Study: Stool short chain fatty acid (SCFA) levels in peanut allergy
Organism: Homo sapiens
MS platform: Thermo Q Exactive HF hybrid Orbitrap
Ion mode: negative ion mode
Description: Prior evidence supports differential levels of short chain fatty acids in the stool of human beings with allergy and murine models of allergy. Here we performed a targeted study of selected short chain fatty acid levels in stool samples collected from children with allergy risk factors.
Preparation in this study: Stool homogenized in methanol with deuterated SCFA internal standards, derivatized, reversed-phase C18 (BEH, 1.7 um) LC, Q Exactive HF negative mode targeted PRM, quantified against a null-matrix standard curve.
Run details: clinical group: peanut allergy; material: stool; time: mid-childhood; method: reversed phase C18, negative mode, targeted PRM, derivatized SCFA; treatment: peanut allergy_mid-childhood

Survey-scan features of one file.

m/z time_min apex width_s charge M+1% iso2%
210.0629 6.24 1.5e4 2 - - -
296.1002 6.24 1.4e4 3 - - -
351.1327 6.24 1.3e4 2 - - -
221.0789 6.24 2.0e4 7 - - -
182.9210 6.24 1.9e4 6 - - -
163.0253 6.24 2.2e4 3 - - -
265.1057 6.24 2.0e4 8 - - -
228.0988 6.24 1.9e4 3 - - -
171.0305 6.24 1.8e4 9 - - -
304.1165 6.24 1.8e4 5 - - -
260.0901 6.24 1.7e4 5 - - -
306.1210 6.24 1.5e4 2 - - -
292.8726 6.24 1.4e4 2 - - -
197.0464 6.24 1.3e4 2 - - -
208.0625 6.25 1.6e4 3 - - -
174.8864 6.26 2.3e4 47 - - -
228.9634 6.26 1.5e4 8 - - -
190.0140 6.26 1.3e4 3 - - -
227.0936 6.26 1.8e4 3 - - -
255.1100 6.26 1.5e4 5 - - -
187.9282 6.26 1.3e4 3 - - -
330.1323 6.27 2.4e4 31 - - -
172.0713 6.27 1.8e4 4 - - -
232.9443 6.27 1.8e4 5 - - -
186.0436 6.27 1.6e4 5 - - -
236.1151 6.27 1.2e4 3 - - -
187.0812 6.27 1.8e4 4 - - -
197.0579 6.27 1.8e4 2 - - -
199.0835 6.27 1.8e4 6 - - -
332.1115 6.27 1.8e4 8 - - -
265.0846 6.27 1.8e4 4 - - -
214.1095 6.27 1.7e4 4 - - -
156.8939 6.27 1.5e4 8 - - -
162.0188 6.29 1.5e4 5 - - -
271.9212 6.29 1.4e4 3 - - -
266.8827 6.29 1.4e4 3 - - -
199.9208 6.29 1.3e4 4 - - -
160.8919 6.29 1.5e4 13 - - -
251.0898 6.30 2.1e4 2 - - -
156.0770 6.30 1.8e4 19 - - -
241.0499 6.30 1.7e4 2 - - -
340.1165 6.30 1.6e4 3 - - -
220.1466 6.30 1.4e4 6 - - -
167.8359 6.30 2.4e4 9 - - -
243.0886 6.31 2.2e4 20 - - -
245.0681 6.31 2.1e4 6 - - -
184.0358 6.31 2.1e4 26 - - -
260.0902 6.31 1.6e4 4 - - -
171.9331 6.31 1.3e4 4 - - -
194.0453 6.31 1.2e4 2 - - -
178.0251 6.31 1.7e4 2 - - -
163.0253 6.31 2.3e4 3 - - -
258.1109 6.31 2.1e4 15 - - -
272.0793 6.31 1.9e4 2 - - -
185.0675 6.31 1.9e4 4 - - -
195.0671 6.31 1.5e4 3 - - -
252.9034 6.31 1.4e4 2 - - -
251.9953 6.31 1.4e4 5 - - -
191.9294 6.32 1.9e4 9 - - -
161.0557 6.32 2.0e4 7 - - -
190.8878 6.32 1.6e4 2 - - -
212.9789 6.33 4.2e4 62 - - -
154.0137 6.33 2.9e4 5 - - -
241.8919 6.33 2.1e4 24 - - -
328.9040 6.33 1.4e4 5 - - -
170.8701 6.33 1.5e4 8 - - -
314.1374 6.34 1.8e4 3 - - -
327.1326 6.34 1.7e4 5 - - -
296.1001 6.34 1.6e4 10 - - -
206.0759 6.34 1.6e4 2 - - -
337.1171 6.34 1.4e4 3 - - -
163.0086 6.34 1.3e4 3 - - -
187.0812 6.34 1.3e4 1 - - -
209.9350 6.34 1.3e4 3 - - -
221.0789 6.34 2.1e4 32 - - -
331.1163 6.34 1.8e4 9 - - -
216.8299 6.34 1.7e4 13 - - -
300.9023 6.34 1.6e4 8 - - -
199.0468 6.34 1.6e4 9 - - -
172.0713 6.34 1.5e4 3 - - -
197.0464 6.34 1.4e4 2 - - -
344.1115 6.34 1.4e4 3 - - -
195.9683 6.34 1.3e4 2 - - -
199.0833 6.34 1.3e4 2 - - -
266.1162 6.35 2.1e4 18 - - -
224.0575 6.35 1.9e4 2 - - -
297.1218 6.35 1.7e4 5 - - -
254.0792 6.35 1.7e4 5 - - -
349.9376 6.35 1.6e4 8 - - -
326.1010 6.35 1.5e4 5 - - -
249.0631 6.35 1.5e4 3 - - -
346.1271 6.35 1.5e4 3 - - -
214.1094 6.35 1.3e4 2 - - -
191.9311 6.36 2.1e4 9 - - -
204.9342 6.36 1.5e4 5 - - -
190.0140 6.36 1.5e4 8 - - -
266.8827 6.36 1.5e4 5 - - -
308.0999 6.36 1.3e4 7 - - -
304.1054 6.36 2.0e4 10 - - -
242.0788 6.36 1.7e4 14 - - -
163.0254 6.36 1.5e4 2 - - -
275.9062 6.36 1.6e4 19 - - -
265.8900 6.37 1.6e4 21 - - -
248.8999 6.37 1.6e4 1 - - -
268.8799 6.37 1.5e4 4 - - -
247.9237 6.37 1.9e4 17 - - -
236.1151 6.38 1.4e4 4 - - -
154.9227 6.38 1.4e4 9 - - -
273.0744 6.39 1.7e4 3 - - -
308.1267 6.39 1.5e4 1 - - -
227.9665 6.39 1.6e4 5 - - -
182.8993 6.40 1.4e4 2 - - -
243.9468 6.40 1.2e4 3 - - -
352.8538 6.40 3.3e4 67 - - -
271.9211 6.40 1.7e4 10 - - -
241.0104 6.40 1.6e4 5 - - -
232.9443 6.40 1.5e4 3 - - -
228.9633 6.40 1.6e4 11 - - -
226.9273 6.40 1.4e4 10 - - -
213.0548 6.40 1.3e4 2 - - -
230.0782 6.41 1.8e4 8 - - -
228.0624 6.41 1.4e4 2 - - -
185.0675 6.41 1.3e4 2 - - -
291.8837 6.41 1.3e4 2 - - -
208.0625 6.41 1.8e4 6 - - -
297.1218 6.41 1.5e4 7 - - -
156.8940 6.41 1.4e4 2 - - -
163.0697 6.42 2.3e4 29 - - -
340.1165 6.42 2.1e4 9 - - -
342.1322 6.42 1.9e4 2 - - -
187.0386 6.42 1.5e4 4 - - -
233.0871 6.42 1.5e4 5 - - -
228.0523 6.44 1.9e4 2 - - -
173.0655 6.44 1.6e4 3 - - -
159.8930 6.44 1.5e4 2 - - -
220.1466 6.44 1.4e4 2 - - -
238.0580 6.44 1.4e4 2 - - -
308.0999 6.44 1.3e4 1 - - -
163.0254 6.44 2.2e4 6 - - -
180.0520 6.44 1.9e4 13 - - -
206.0759 6.44 1.8e4 16 - - -
226.9946 6.44 1.8e4 29 - - -
194.0930 6.44 1.7e4 7 - - -
273.0743 6.44 1.5e4 3 - - -
210.0628 6.44 1.4e4 2 - - -
199.0468 6.44 1.4e4 4 - - -
289.9368 6.44 1.7e4 14 - - -
182.0928 6.44 1.2e4 2 - - -
169.8328 6.45 2.1e4 16 - - -
211.0469 6.45 1.8e4 20 - - -
244.1203 6.45 1.5e4 3 - - -
206.0930 6.45 1.3e4 3 - - -
266.8827 6.46 1.6e4 8 - - -
232.9443 6.46 1.6e4 5 - - -
294.8704 6.46 1.5e4 2 - - -
243.0886 6.47 2.3e4 9 - - -
323.1376 6.47 2.0e4 8 - - -
268.1054 6.47 1.8e4 6 - - -
241.0499 6.47 1.7e4 3 - - -
296.0902 6.47 1.7e4 4 - - -
257.0894 6.47 1.5e4 5 - - -
199.0834 6.47 1.3e4 6 - - -
197.0577 6.47 1.6e4 3 - - -
268.8799 6.47 1.3e4 6 - - -
326.1373 6.47 1.6e4 7 - - -
222.0783 6.48 1.7e4 10 - - -
159.9809 6.48 1.6e4 14 - - -
191.9295 6.48 1.6e4 4 - - -
248.8999 6.48 1.3e4 6 - - -
195.0671 6.48 1.7e4 4 - - -
282.0845 6.48 1.4e4 4 - - -
252.9035 6.48 1.4e4 2 - - -
278.1161 6.49 1.5e4 2 - - -
300.9022 6.49 1.4e4 4 - - -
182.8994 6.50 1.3e4 4 - - -
189.9233 6.50 1.2e4 2 - - -
331.9326 6.50 1.1e4 3 - - -
349.9375 6.50 1.6e4 2 - - -
241.0104 6.50 1.5e4 4 - - -
182.9211 6.51 2.2e4 22 - - -
265.1057 6.51 1.3e4 2 - - -
262.9118 6.52 2.1e4 29 - - -
292.8725 6.52 1.3e4 2 - - -
227.9665 6.52 1.3e4 5 - - -
156.8940 6.52 1.2e4 4 - - -
204.9342 6.53 1.4e4 4 - - -
332.1116 6.53 1.3e4 5 - - -
152.0014 6.53 1.2e4 2 - - -
212.9825 6.53 1.6e4 26 - - -
266.0785 6.53 1.4e4 2 - - -
174.0301 6.54 2.8e4 5 - - -
161.0551 6.54 2.1e4 9 - - -
245.0681 6.54 1.6e4 1 - - -
232.1202 6.54 1.5e4 3 - - -
304.1164 6.54 1.3e4 2 - - -
279.0848 6.54 1.3e4 2 - - -
209.1040 6.55 2.0e4 27 - - -
177.0663 6.55 2.0e4 2 - - -
215.0773 6.55 1.9e4 5 - - -
194.0759 6.55 1.8e4 15 - - -
217.0919 6.55 1.6e4 7 - - -
197.0577 6.55 1.4e4 2 - - -
244.1203 6.55 1.4e4 4 - - -
190.0140 6.55 1.4e4 5 - - -
259.0839 6.55 1.3e4 2 - - -
243.0736 6.55 1.3e4 2 - - -
161.0558 6.55 1.6e4 5 - - -
251.0898 6.55 1.3e4 4 - - -
313.1169 6.56 2.0e4 9 - - -
296.1001 6.56 1.6e4 5 - - -
263.0788 6.56 1.6e4 2 - - -
215.0338 6.56 1.5e4 7 - - -
160.8918 6.56 1.7e4 12 - - -
330.1323 6.57 1.9e4 9 - - -
241.0498 6.57 1.8e4 7 - - -
282.0845 6.57 1.5e4 3 - - -
236.9263 6.57 2.6e4 81 - - -
204.9344 6.57 1.6e4 3 - - -
331.1163 6.58 1.9e4 10 - - -
191.9310 6.58 1.6e4 3 - - -
198.0415 6.58 1.5e4 2 - - -
226.9273 6.58 1.7e4 3 - - -
289.9368 6.58 1.7e4 4 - - -
321.1219 6.58 1.7e4 3 - - -
351.1327 6.58 1.6e4 1 - - -
254.0792 6.58 1.5e4 5 - - -
249.0631 6.58 1.5e4 2 - - -
251.1149 6.58 1.4e4 4 - - -
310.1161 6.58 1.2e4 3 - - -
222.0782 6.59 2.3e4 12 - - -
171.0305 6.59 2.0e4 20 - - -
236.1150 6.59 1.8e4 2 - - -
295.0950 6.59 1.8e4 5 - - -
163.0253 6.59 1.7e4 4 - - -
297.1218 6.59 1.7e4 11 - - -
290.1261 6.59 1.6e4 2 - - -
188.0674 6.59 1.5e4 5 - - -
217.1091 6.59 1.5e4 4 - - -
255.0736 6.59 1.4e4 4 - - -
268.1054 6.60 1.9e4 4 - - -
279.1001 6.60 2.0e4 14 - - -
187.0812 6.60 1.9e4 13 - - -
292.0578 6.60 1.8e4 2 - - -
156.9746 6.60 1.7e4 3 - - -
337.1170 6.60 1.7e4 4 - - -
159.8930 6.60 1.5e4 8 - - -
327.1325 6.60 1.5e4 10 - - -
210.0629 6.60 1.4e4 3 - - -
171.9571 6.60 1.7e4 29 - - -
187.0386 6.60 1.6e4 3 - - -
251.9953 6.60 1.5e4 11 - - -
213.0548 6.60 1.5e4 3 - - -
245.1043 6.60 1.5e4 5 - - -
217.0919 6.61 1.8e4 3 - - -
249.0894 6.61 1.8e4 5 - - -
306.1111 6.61 1.8e4 3 - - -
186.0436 6.61 1.7e4 17 - - -
228.0523 6.61 1.7e4 18 - - -
355.1276 6.61 1.6e4 3 - - -
199.0835 6.61 1.6e4 7 - - -
326.1011 6.61 1.6e4 2 - - -
250.0846 6.61 1.5e4 5 - - -
279.0849 6.61 1.5e4 3 - - -
232.1202 6.61 1.4e4 4 - - -
187.0732 6.61 2.7e4 14 - - -
197.0578 6.61 1.9e4 7 - - -
208.0625 6.61 1.9e4 11 - - -
265.9106 6.61 1.9e4 11 - - -
242.0787 6.61 1.8e4 6 - - -
191.9301 6.61 1.7e4 2 - - -
295.1059 6.62 1.9e4 8 - - -
254.0793 6.62 1.9e4 2 - - -
378.9187 6.62 1.8e4 51 - - -
226.9946 6.62 1.7e4 5 - - -
248.8870 6.62 1.6e4 6 - - -
232.9444 6.62 1.4e4 3 - - -
275.9062 6.62 1.4e4 7 - - -
191.9303 6.63 1.7e4 3 - - -
154.9227 6.63 1.3e4 5 - - -
304.1054 6.65 1.8e4 3 - - -
335.1377 6.65 1.3e4 3 - - -
187.0386 6.65 1.6e4 8 - - -
265.8900 6.65 1.3e4 10 - - -
271.9211 6.65 1.1e4 3 - - -
266.8826 6.66 1.5e4 6 - - -
268.1054 6.67 2.3e4 1 - - -
245.0681 6.67 2.3e4 10 - - -
195.0671 6.67 2.2e4 11 - - -
228.0989 6.67 2.1e4 9 - - -
161.0545 6.67 2.1e4 7 - - -
321.1219 6.67 2.1e4 6 - - -
249.1105 6.67 2.0e4 15 - - -
277.0943 6.67 2.0e4 5 - - -
291.0849 6.67 1.9e4 10 - - -
254.0794 6.67 1.6e4 2 - - -
290.1010 6.67 1.5e4 3 - - -
351.1326 6.67 1.5e4 2 - - -
241.8919 6.68 1.7e4 10 - - -
226.9946 6.68 1.6e4 9 - - -
291.1105 6.68 1.9e4 4 - - -
244.1203 6.68 1.5e4 4 - - -
173.0655 6.68 1.8e4 2 - - -
295.0950 6.68 1.6e4 4 - - -
191.9307 6.68 1.4e4 3 - - -
156.8940 6.68 1.3e4 4 - - -
247.9237 6.69 1.6e4 5 - - -
160.8918 6.69 1.6e4 1 - - -
163.0265 6.69 1.3e4 2 - - -
174.9144 6.69 1.2e4 1 - - -
262.9118 6.69 2.0e4 5 - - -
205.9659 6.69 2.0e4 39 - - -
156.9746 6.69 1.8e4 9 - - -
251.9952 6.69 1.5e4 5 - - -
248.8870 6.71 1.7e4 13 - - -
248.8998 6.71 1.5e4 2 - - -
154.9273 6.71 1.7e4 24 - - -
265.1057 6.72 2.1e4 5 - - -
268.1054 6.72 1.9e4 2 - - -
326.1373 6.72 1.8e4 9 - - -
294.1211 6.72 1.6e4 3 - - -
184.0357 6.72 1.4e4 2 - - -
332.1113 6.72 1.3e4 2 - - -
174.0302 6.72 3.3e4 10 - - -
261.0994 6.72 2.3e4 18 - - -
180.0519 6.72 2.1e4 6 - - -
240.0738 6.72 2.1e4 13 - - -
161.0559 6.72 2.0e4 8 - - -
263.0788 6.72 1.9e4 6 - - -
259.0838 6.72 1.8e4 2 - - -
279.1105 6.72 1.8e4 2 - - -
242.0786 6.72 1.7e4 5 - - -
156.0769 6.72 1.7e4 16 - - -
269.0894 6.72 1.6e4 3 - - -
294.8704 6.72 1.5e4 4 - - -
254.0685 6.72 1.5e4 2 - - -
291.0849 6.72 1.5e4 2 - - -
296.0902 6.72 1.5e4 4 - - -
152.0014 6.72 1.5e4 8 - - -
226.0497 6.72 1.5e4 2 - - -
228.9633 6.72 1.4e4 11 - - -
327.1213 6.72 1.4e4 3 - - -
170.0119 6.72 1.4e4 2 - - -
190.8878 6.73 1.8e4 28 - - -
192.0601 6.73 1.7e4 14 - - -
300.9023 6.73 1.6e4 9 - - -
266.8826 6.73 1.4e4 2 - - -
216.8300 6.73 1.2e4 3 - - -
231.0631 6.73 1.2e4 2 - - -
229.9369 6.73 1.3e4 2 - - -
174.9144 6.73 1.1e4 2 - - -
182.9211 6.74 2.4e4 12 - - -
262.9118 6.74 2.1e4 19 - - -
307.8561 6.75 1.7e4 17 - - -
187.9282 6.75 1.1e4 1 - - -
237.9301 6.75 2.5e4 74 - - -
247.9237 6.76 1.6e4 3 - - -
191.9304 6.76 1.4e4 2 - - -
156.8940 6.76 1.3e4 2 - - -
169.8328 6.76 1.9e4 5 - - -
275.9062 6.76 1.8e4 3 - - -
289.9369 6.76 1.5e4 5 - - -
199.9208 6.76 1.3e4 3 - - -
241.0104 6.76 1.2e4 2 - - -
243.9468 6.76 1.1e4 2 - - -
244.9854 6.76 9.8e3 2 - - -
163.0254 6.76 1.6e4 3 - - -
492.1814 6.77 3.0e4 16 - - -
204.9342 6.77 1.6e4 5 - - -
309.9636 6.77 2.0e4 3 - - -
159.9809 6.77 1.5e4 8 - - -
271.9211 6.77 1.5e4 3 - - -
163.8966 6.77 1.4e4 2 - - -
211.0460 6.79 4.8e4 5 - - -
240.0739 6.79 1.6e4 7 - - -
340.1165 6.80 2.1e4 7 - - -
265.1057 6.80 1.9e4 3 - - -
217.0920 6.80 1.6e4 9 - - -
268.1055 6.81 2.2e4 5 - - -
199.0388 6.81 2.0e4 18 - - -
171.0305 6.81 2.0e4 8 - - -
228.0989 6.81 1.9e4 15 - - -
304.1165 6.81 1.8e4 3 - - -
321.1219 6.81 1.7e4 4 - - -
297.1218 6.81 1.7e4 10 - - -
191.9307 6.81 1.6e4 5 - - -
275.9061 6.81 1.4e4 2 - - -
242.0789 6.82 2.0e4 14 - - -
224.0575 6.82 2.0e4 12 - - -
276.0739 6.82 1.7e4 3 - - -
291.0850 6.82 1.6e4 4 - - -
279.0848 6.82 1.5e4 2 - - -
171.9571 6.83 1.6e4 6 - - -
182.0928 6.83 1.3e4 3 - - -
161.0549 6.83 1.8e4 16 - - -
296.0902 6.83 1.6e4 8 - - -
249.1104 6.83 1.6e4 4 - - -
160.8918 6.84 1.6e4 9 - - -
194.0929 6.84 2.1e4 22 - - -
180.0519 6.84 1.9e4 11 - - -
215.0338 6.84 1.7e4 5 - - -
